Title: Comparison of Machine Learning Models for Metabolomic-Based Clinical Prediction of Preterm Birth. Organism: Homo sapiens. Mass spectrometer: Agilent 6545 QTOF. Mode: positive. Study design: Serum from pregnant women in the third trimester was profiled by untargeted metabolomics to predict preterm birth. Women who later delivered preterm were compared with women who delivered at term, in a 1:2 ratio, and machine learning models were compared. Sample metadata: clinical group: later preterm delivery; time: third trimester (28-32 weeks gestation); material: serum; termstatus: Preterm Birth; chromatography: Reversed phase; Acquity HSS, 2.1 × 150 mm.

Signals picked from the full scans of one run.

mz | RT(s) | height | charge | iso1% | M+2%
121.088 | 513 | 1.1e3 | - | - | -
423.233 | 513 | 5.9e2 | - | - | -
269.208 | 514 | 5.8e2 | - | - | -
306.204 | 514 | 5.1e2 | - | - | -
303.156 | 514 | 1.2e3 | - | - | -
593.868 | 515 | 5.7e2 | - | - | -
615.380 | 515 | 7.1e2 | 2 | 65 | -
186.185 | 515 | 1.8e3 | - | - | -
418.284 | 515 | 8.8e2 | - | - | -
415.210 | 516 | 8.1e2 | 1 | 32 | -
491.297 | 516 | 5.7e2 | - | - | -
321.166 | 516 | 6.1e2 | - | - | -
395.202 | 517 | 9.1e2 | - | - | -
207.135 | 517 | 1.3e3 | - | - | -
473.144 | 517 | 8.4e2 | - | - | -
185.154 | 517 | 5.6e2 | - | - | -
469.286 | 517 | 8.0e2 | 2 | 51 | -
308.125 | 517 | 7.9e2 | - | - | -
307.186 | 517 | 5.0e2 | - | - | -
195.583 | 518 | 1.4e3 | - | - | -
305.171 | 518 | 8.0e2 | - | - | -
355.147 | 518 | 5.9e2 | - | - | -
209.117 | 518 | 5.2e2 | - | - | -
349.161 | 518 | 5.2e2 | - | - | -
128.951 | 518 | 1.5e3 | - | - | -
237.145 | 518 | 8.5e2 | - | - | -
265.140 | 518 | 6.1e2 | - | - | -
571.856 | 518 | 5.3e2 | - | - | -
277.140 | 518 | 1.2e3 | - | - | -
252.122 | 519 | 1.6e3 | - | - | -
451.162 | 519 | 6.6e2 | - | - | -
350.986 | 519 | 2.6e3 | - | - | -
332.315 | 519 | 2.0e3 | 1 | 17 | -
317.135 | 519 | 1.3e3 | - | - | -
135.080 | 519 | 1.2e3 | - | - | -
571.354 | 519 | 8.6e2 | - | - | -
251.163 | 520 | 2.8e3 | - | - | -
523.301 | 520 | 1.4e3 | 1 | 28 | -
165.572 | 520 | 8.2e2 | - | - | -
98.984 | 520 | 7.0e2 | - | - | -
348.989 | 520 | 2.8e3 | - | - | -
373.254 | 520 | 1.8e3 | - | - | -
289.176 | 520 | 1.7e3 | - | - | -
239.125 | 520 | 1.2e3 | - | - | -
261.145 | 520 | 1.1e3 | - | - | -
447.273 | 520 | 1.1e3 | 2 | 50 | -
327.006 | 520 | 8.4e2 | - | - | -
329.004 | 520 | 7.2e2 | - | - | -
119.086 | 520 | 6.8e2 | - | - | -
217.120 | 520 | 6.0e2 | - | - | -
417.223 | 521 | 1.7e3 | 1 | 25 | -
425.260 | 521 | 1.3e3 | - | - | -
352.983 | 521 | 7.6e2 | - | - | -
212.200 | 521 | 6.1e2 | - | - | -
519.312 | 521 | 5.3e2 | - | - | -
339.212 | 521 | 9.2e2 | - | - | -
345.202 | 522 | 3.6e3 | 1 | 18 | -
407.202 | 522 | 2.1e3 | 1 | 19 | -
184.591 | 522 | 1.6e3 | - | - | -
271.189 | 522 | 1.1e3 | - | - | -
164.077 | 522 | 1.1e3 | - | - | -
337.197 | 522 | 7.8e2 | - | - | -
241.074 | 522 | 5.4e2 | - | - | -
359.144 | 522 | 1.1e3 | - | - | -
373.152 | 522 | 5.9e2 | - | - | -
327.155 | 522 | 5.5e2 | - | - | -
549.843 | 522 | 5.5e2 | - | - | -
257.174 | 523 | 1.2e3 | - | - | -
334.258 | 523 | 5.1e2 | - | - | -
343.246 | 523 | 2.3e3 | 1 | 22 | -
200.106 | 523 | 1.2e3 | - | - | -
317.190 | 523 | 1.0e3 | - | - | -
361.257 | 523 | 2.5e3 | 1 | 19 | -
527.328 | 523 | 7.2e2 | - | - | -
304.299 | 524 | 1.2e3 | - | - | -
330.299 | 524 | 1.6e3 | 1 | 23 | -
324.216 | 524 | 5.9e2 | - | - | -
341.171 | 525 | 6.3e2 | - | - | -
425.762 | 525 | 6.1e2 | - | - | -
186.185 | 525 | 6.6e2 | - | - | -
315.155 | 525 | 5.4e2 | - | - | -
403.247 | 525 | 1.7e3 | 2 | 38 | -
235.166 | 526 | 1.7e3 | - | - | -
381.234 | 526 | 1.5e3 | - | - | -
739.479 | 526 | 8.4e2 | - | - | -
379.171 | 527 | 1.5e3 | 1 | 22 | -
237.145 | 527 | 9.4e2 | - | - | -
505.316 | 527 | 6.4e2 | - | - | -
279.156 | 527 | 1.6e3 | - | - | -
381.735 | 527 | 5.3e2 | - | - | -
329.229 | 528 | 3.0e3 | - | - | -
224.603 | 528 | 1.1e3 | - | - | -
323.181 | 528 | 5.8e2 | - | - | -
351.214 | 529 | 8.4e2 | - | - | -
407.181 | 529 | 7.0e2 | - | - | -
393.284 | 529 | 5.7e2 | - | - | -
330.232 | 529 | 5.3e2 | - | - | -
759.426 | 529 | 5.3e2 | - | - | -
369.226 | 529 | 2.2e3 | 1 | 22 | -
386.252 | 530 | 6.4e2 | - | - | -
283.130 | 530 | 2.7e3 | 1 | 18 | -
431.260 | 530 | 8.0e2 | - | - | -
468.306 | 530 | 6.4e2 | - | - | -
269.172 | 530 | 5.6e2 | - | - | -
195.137 | 530 | 5.2e2 | - | - | -
453.244 | 530 | 2.2e3 | 1 | 24 | -
695.453 | 530 | 1.9e3 | 1 | 32 | -
331.141 | 530 | 7.5e2 | - | - | -
163.585 | 531 | 1.5e3 | - | - | -
412.319 | 531 | 2.5e3 | 1 | 29 | -
777.393 | 531 | 2.3e3 | 1 | 42 | -
234.088 | 531 | 6.5e2 | - | - | -
172.169 | 531 | 1.4e3 | - | - | -
483.301 | 531 | 5.8e2 | - | - | -
795.358 | 532 | 1.3e3 | 1 | 44 | -
432.250 | 532 | 1.1e3 | - | - | -
823.376 | 532 | 9.1e2 | 1 | 43 | -
404.218 | 532 | 8.7e2 | - | - | -
181.075 | 532 | 7.2e2 | - | - | -
425.147 | 532 | 6.8e2 | - | - | -
254.100 | 532 | 1.7e3 | 2 | 27 | -
233.587 | 532 | 2.2e3 | - | - | -
160.562 | 532 | 1.3e3 | - | - | -
652.430 | 533 | 7.9e2 | - | - | -
323.146 | 534 | 2.3e3 | 1 | 20 | -
651.427 | 534 | 2.8e3 | - | - | -
542.331 | 534 | 7.4e2 | - | - | -
347.181 | 535 | 8.7e2 | - | - | -
301.139 | 535 | 5.6e2 | - | - | -
602.445 | 535 | 5.3e2 | - | - | -
335.182 | 535 | 1.6e3 | 1 | 30 | -
251.197 | 535 | 7.9e2 | - | - | -
564.346 | 535 | 5.4e2 | - | - | -
542.835 | 535 | 5.1e2 | - | - | -
359.218 | 536 | 1.4e3 | 1 | 27 | -
267.156 | 536 | 9.8e2 | - | - | -
351.176 | 536 | 6.8e2 | - | - | -
363.212 | 536 | 6.7e2 | - | - | -
294.206 | 536 | 6.6e2 | - | - | -
483.253 | 536 | 5.2e2 | - | - | -
607.401 | 536 | 3.9e3 | - | - | -
325.161 | 536 | 3.5e3 | 1 | 17 | -
319.187 | 536 | 8.1e2 | - | - | -
285.106 | 536 | 2.2e3 | - | - | -
289.137 | 536 | 1.4e3 | - | - | -
569.327 | 536 | 1.2e3 | 1 | 28 | -
363.176 | 536 | 1.1e3 | - | - | -
244.128 | 536 | 1.0e3 | - | - | -
501.175 | 536 | 8.6e2 | - | - | -
411.204 | 537 | 3.7e3 | 1 | 18 | -
331.150 | 537 | 2.6e3 | 1 | 18 | -
327.192 | 537 | 2.0e3 | 1 | 20 | -
297.109 | 537 | 1.3e3 | - | - | -
197.084 | 537 | 1.3e3 | - | - | -
285.146 | 537 | 1.3e3 | - | - | -
345.165 | 537 | 1.1e3 | - | - | -
396.240 | 537 | 5.9e2 | - | - | -
284.116 | 537 | 5.8e2 | - | - | -
299.080 | 537 | 2.0e3 | 1 | 17 | -
226.951 | 537 | 1.8e3 | - | - | -
238.110 | 537 | 1.5e3 | - | - | -
271.086 | 537 | 1.5e3 | - | - | -
353.132 | 537 | 1.2e3 | - | - | -
90.976 | 537 | 1.2e3 | - | - | -
608.403 | 537 | 1.0e3 | - | - | -
203.102 | 537 | 9.9e2 | - | - | -
243.091 | 537 | 6.9e2 | - | - | -
520.821 | 537 | 5.9e2 | - | - | -
361.196 | 537 | 5.7e2 | - | - | -
317.171 | 537 | 5.6e2 | - | - | -
273.081 | 537 | 5.5e2 | - | - | -
299.105 | 537 | 5.5e2 | - | - | -
345.202 | 537 | 1.2e3 | 1 | 22 | -
365.192 | 537 | 8.1e2 | - | - | -
341.132 | 537 | 6.7e2 | - | - | -
278.208 | 538 | 1.7e3 | - | - | -
380.254 | 538 | 1.1e3 | - | - | -
447.195 | 538 | 1.0e3 | - | - | -
357.202 | 538 | 1.0e3 | - | - | -
497.270 | 538 | 2.9e3 | 1 | 23 | -
353.192 | 538 | 1.6e3 | - | - | -
319.151 | 538 | 1.6e3 | - | - | -
420.258 | 538 | 7.5e2 | - | - | -
465.243 | 538 | 5.2e2 | - | - | -
235.166 | 538 | 2.1e3 | 1 | 18 | -
191.179 | 539 | 1.2e3 | - | - | -
249.182 | 539 | 6.4e2 | - | - | -
209.189 | 539 | 3.0e3 | - | - | -
498.307 | 539 | 1.5e3 | - | - | -
274.179 | 539 | 6.1e2 | - | - | -
520.320 | 539 | 9.5e2 | - | - | -
135.080 | 539 | 6.0e2 | - | - | -
183.080 | 539 | 5.6e2 | - | - | -
281.138 | 540 | 7.4e2 | - | - | -
119.086 | 540 | 1.8e3 | - | - | -
455.167 | 540 | 6.1e2 | - | - | -
846.440 | 540 | 5.6e2 | - | - | -
622.388 | 540 | 5.0e2 | - | - | -
253.631 | 540 | 1.5e3 | 2 | 30 | -
227.082 | 540 | 1.5e3 | 2 | 28 | -
285.203 | 540 | 1.1e3 | - | - | -
558.419 | 540 | 5.3e2 | - | - | -
234.148 | 541 | 1.8e3 | - | - | -
490.288 | 541 | 1.9e3 | 1 | 27 | -
454.169 | 541 | 1.6e3 | - | - | -
247.596 | 541 | 5.9e2 | - | - | -
295.188 | 542 | 7.8e2 | - | - | -
498.809 | 542 | 7.6e2 | - | - | -
187.585 | 542 | 5.1e2 | - | - | -
186.185 | 542 | 2.7e3 | 1 | 18 | -
569.328 | 542 | 1.0e3 | 1 | 27 | -
224.603 | 542 | 9.7e2 | 2 | 31 | -
310.234 | 542 | 7.2e2 | - | - | -
204.090 | 542 | 5.2e2 | - | - | -
369.225 | 543 | 2.8e3 | 1 | 24 | -
564.377 | 543 | 1.3e3 | - | - | -
476.294 | 543 | 2.0e3 | - | - | -
287.160 | 543 | 1.1e3 | - | - | -
600.375 | 543 | 5.8e2 | - | - | -
239.161 | 544 | 1.3e3 | - | - | -
176.143 | 544 | 2.5e3 | 1 | 16 | -
331.150 | 544 | 1.6e3 | - | - | -
473.816 | 544 | 5.4e2 | - | - | -
247.166 | 544 | 1.5e3 | - | - | -
476.796 | 544 | 9.5e2 | - | - | -
224.142 | 545 | 7.9e2 | - | - | -
121.088 | 545 | 9.6e2 | - | - | -
451.803 | 545 | 6.9e2 | - | - | -
198.185 | 546 | 1.7e3 | - | - | -
122.096 | 546 | 1.3e3 | - | - | -
220.167 | 546 | 1.0e3 | - | - | -
454.281 | 546 | 2.5e3 | 2 | 44 | -
520.351 | 546 | 1.3e3 | - | - | -
514.392 | 546 | 6.8e2 | - | - | -
196.591 | 546 | 6.0e2 | - | - | -
219.136 | 547 | 6.7e2 | - | - | -
241.119 | 547 | 6.2e2 | - | - | -
238.170 | 547 | 9.3e2 | - | - | -
190.159 | 548 | 3.8e3 | 1 | 18 | -
274.179 | 548 | 1.9e3 | 1 | 20 | -
333.166 | 548 | 6.2e2 | - | - | -
329.171 | 548 | 5.8e2 | - | - | -
841.547 | 548 | 5.5e2 | - | - | -
323.159 | 549 | 1.4e3 | - | - | -
429.790 | 549 | 6.3e2 | - | - | -
494.322 | 549 | 7.7e2 | - | - | -
276.194 | 549 | 5.2e2 | - | - | -
307.223 | 549 | 8.8e2 | - | - | -
278.638 | 549 | 6.2e2 | - | - | -
432.268 | 550 | 2.7e3 | 1 | 18 | -
518.322 | 550 | 2.1e3 | - | - | -
303.192 | 550 | 2.1e3 | 1 | 18 | -
473.144 | 550 | 1.3e3 | 1 | 25 | -
425.213 | 550 | 2.1e3 | 1 | 21 | -
540.304 | 550 | 7.6e2 | - | - | -
255.156 | 550 | 5.2e2 | - | - | -
423.234 | 551 | 3.3e3 | 1 | 19 | -
335.160 | 551 | 3.3e3 | 1 | 18 | -
432.769 | 551 | 1.3e3 | 2 | 37 | -
451.162 | 551 | 9.8e2 | - | - | -
275.160 | 551 | 9.0e2 | - | - | -
425.248 | 551 | 6.5e2 | - | - | -
503.155 | 551 | 5.5e2 | - | - | -
327.212 | 551 | 6.2e2 | - | - | -
259.166 | 551 | 8.8e2 | - | - | -
615.380 | 551 | 5.5e2 | - | - | -
470.366 | 552 | 5.1e2 | - | - | -
593.367 | 552 | 8.7e2 | - | - | -
542.322 | 552 | 3.2e3 | 1 | 25 | -
495.189 | 553 | 3.0e3 | 1 | 20 | -
564.304 | 553 | 1.1e3 | 1 | 35 | -
512.216 | 553 | 1.3e3 | 1 | 28 | -
365.171 | 553 | 1.1e3 | - | - | -
797.521 | 553 | 9.6e2 | - | - | -
290.638 | 553 | 9.5e2 | 2 | 41 | -
287.585 | 553 | 7.6e2 | - | - | -
308.098 | 553 | 5.8e2 | - | - | -
235.166 | 553 | 2.2e3 | - | - | -
410.756 | 553 | 1.2e3 | - | - | -
427.267 | 553 | 1.1e3 | - | - | -
324.141 | 553 | 9.3e2 | - | - | -
540.247 | 553 | 9.0e2 | - | - | -
483.225 | 553 | 8.5e2 | - | - | -
249.145 | 553 | 8.0e2 | - | - | -
462.303 | 553 | 7.9e2 | - | - | -
191.179 | 553 | 7.3e2 | - | - | -
445.278 | 554 | 3.5e3 | 1 | 20 | -
242.117 | 554 | 2.8e3 | 2 | 32 | -
489.241 | 554 | 7.5e2 | - | - | -
332.278 | 554 | 7.2e2 | - | - | -
593.869 | 554 | 5.4e2 | - | - | -
319.187 | 554 | 6.5e2 | - | - | -
410.255 | 555 | 3.0e3 | 1 | 14 | -
293.207 | 555 | 2.0e3 | - | - | -
312.221 | 555 | 7.8e2 | - | - | -
397.254 | 556 | 1.6e3 | - | - | -
511.286 | 556 | 9.0e2 | 1 | 31 | -
388.242 | 556 | 2.8e3 | - | - | -
571.354 | 556 | 1.3e3 | 2 | 61 | -
278.174 | 556 | 6.2e2 | - | - | -
195.101 | 556 | 1.0e3 | - | - | -
445.197 | 556 | 5.7e2 | - | - | -
754.498 | 557 | 7.3e2 | - | - | -
208.167 | 557 | 6.4e2 | - | - | -
407.777 | 557 | 6.3e2 | - | - | -
186.185 | 557 | 3.6e3 | 1 | 16 | -
388.744 | 557 | 1.2e3 | 2 | 31 | -
227.200 | 557 | 1.3e3 | - | - | -
381.259 | 558 | 2.8e3 | 1 | 24 | -
305.207 | 558 | 9.2e2 | - | - | -
753.495 | 558 | 2.0e3 | - | - | -
279.098 | 558 | 1.6e3 | 1 | 23 | -
317.171 | 558 | 1.0e3 | - | - | -
239.161 | 558 | 7.8e2 | - | - | -
351.155 | 558 | 6.8e2 | - | - | -
330.224 | 558 | 6.6e2 | - | - | -
295.189 | 559 | 1.4e3 | - | - | -
199.169 | 559 | 9.1e2 | - | - | -
313.200 | 559 | 5.2e2 | - | - | -
169.093 | 559 | 5.2e2 | - | - | -
358.257 | 559 | 9.7e2 | - | - | -
148.580 | 559 | 6.2e2 | - | - | -
111.116 | 559 | 6.6e2 | - | - | -
431.296 | 560 | 3.6e3 | 1 | 22 | -
549.843 | 560 | 1.1e3 | - | - | -
267.140 | 560 | 5.7e2 | - | - | -
546.863 | 560 | 5.0e2 | 2 | 66 | -
423.233 | 561 | 9.5e2 | - | - | -
516.304 | 561 | 2.2e3 | 1 | 26 | -
549.341 | 561 | 1.9e3 | - | - | -
266.638 | 561 | 1.8e3 | - | - | -
261.182 | 561 | 6.3e2 | - | - | -
709.469 | 562 | 3.7e3 | 1 | 30 | -
326.195 | 563 | 1.9e3 | - | - | -
365.171 | 563 | 1.0e3 | - | - | -
511.286 | 563 | 1.3e3 | 1 | 24 | -
366.229 | 563 | 8.7e2 | 2 | 47 | -
357.277 | 563 | 3.6e3 | 1 | 21 | -
415.210 | 563 | 1.9e3 | 1 | 26 | -
354.226 | 563 | 1.7e3 | 1 | 23 | -
745.354 | 563 | 6.2e2 | - | - | -
527.328 | 564 | 2.5e3 | - | - | -
524.850 | 564 | 8.6e2 | - | - | -
336.164 | 564 | 6.0e2 | - | - | -
453.165 | 564 | 5.6e2 | - | - | -
221.150 | 564 | 5.1e2 | - | - | -
236.640 | 564 | 9.2e2 | - | - | -
227.083 | 564 | 5.4e2 | - | - | -
329.207 | 565 | 3.2e3 | 1 | 17 | -
353.228 | 565 | 1.2e3 | - | - | -
527.830 | 565 | 1.2e3 | - | - | -
439.228 | 566 | 3.2e3 | 1 | 16 | -
502.837 | 566 | 1.0e3 | - | - | -
237.145 | 566 | 7.0e2 | - | - | -
439.263 | 566 | 6.4e2 | - | - | -
418.304 | 566 | 5.6e2 | - | - | -
666.445 | 566 | 1.5e3 | 1 | 23 | -
186.185 | 566 | 1.4e3 | - | - | -
506.318 | 566 | 6.2e2 | - | - | -
291.155 | 566 | 1.1e3 | - | - | -
309.205 | 566 | 8.2e2 | - | - | -
347.182 | 567 | 5.8e2 | - | - | -
503.339 | 567 | 5.6e2 | - | - | -
505.315 | 568 | 3.6e3 | 2 | 45 | -
367.207 | 568 | 1.6e3 | - | - | -
485.145 | 568 | 2.5e3 | 1 | 18 | -
528.331 | 568 | 5.1e2 | - | - | -
513.244 | 568 | 1.9e3 | 1 | 24 | -
478.291 | 568 | 5.6e2 | - | - | -
325.176 | 569 | 8.6e2 | - | - | -
281.172 | 569 | 5.5e2 | - | - | -
265.108 | 569 | 7.9e2 | - | - | -
337.103 | 570 | 2.0e3 | 1 | 16 | -
387.269 | 570 | 8.6e2 | - | - | -
472.311 | 570 | 6.4e2 | 2 | 47 | -
249.182 | 571 | 1.8e3 | - | - | -
481.325 | 571 | 6.2e2 | - | - | -
317.171 | 571 | 1.8e3 | 1 | 20 | -
346.132 | 571 | 1.2e3 | - | - | -
502.290 | 571 | 5.3e2 | - | - | -
644.902 | 571 | 5.2e2 | - | - | -
359.217 | 572 | 1.7e3 | 1 | 24 | -
368.114 | 572 | 1.2e3 | - | - | -
370.111 | 572 | 6.8e2 | - | - | -
484.305 | 572 | 6.6e2 | - | - | -
239.127 | 572 | 5.3e2 | - | - | -
280.155 | 572 | 1.6e3 | - | - | -
348.130 | 572 | 6.2e2 | - | - | -
311.197 | 572 | 8.2e2 | - | - | -
288.633 | 573 | 6.7e2 | 2 | 43 | -
283.187 | 573 | 7.5e2 | - | - | -
644.401 | 573 | 7.0e2 | - | - | -
233.151 | 573 | 6.6e2 | - | - | -
480.824 | 573 | 1.2e3 | - | - | -
616.460 | 573 | 6.4e2 | - | - | -
260.638 | 573 | 5.1e2 | - | - | -
482.322 | 574 | 1.7e3 | - | - | -
504.305 | 574 | 5.2e2 | - | - | -
357.277 | 574 | 3.4e3 | 1 | 22 | -
450.297 | 574 | 6.4e2 | 2 | 50 | -
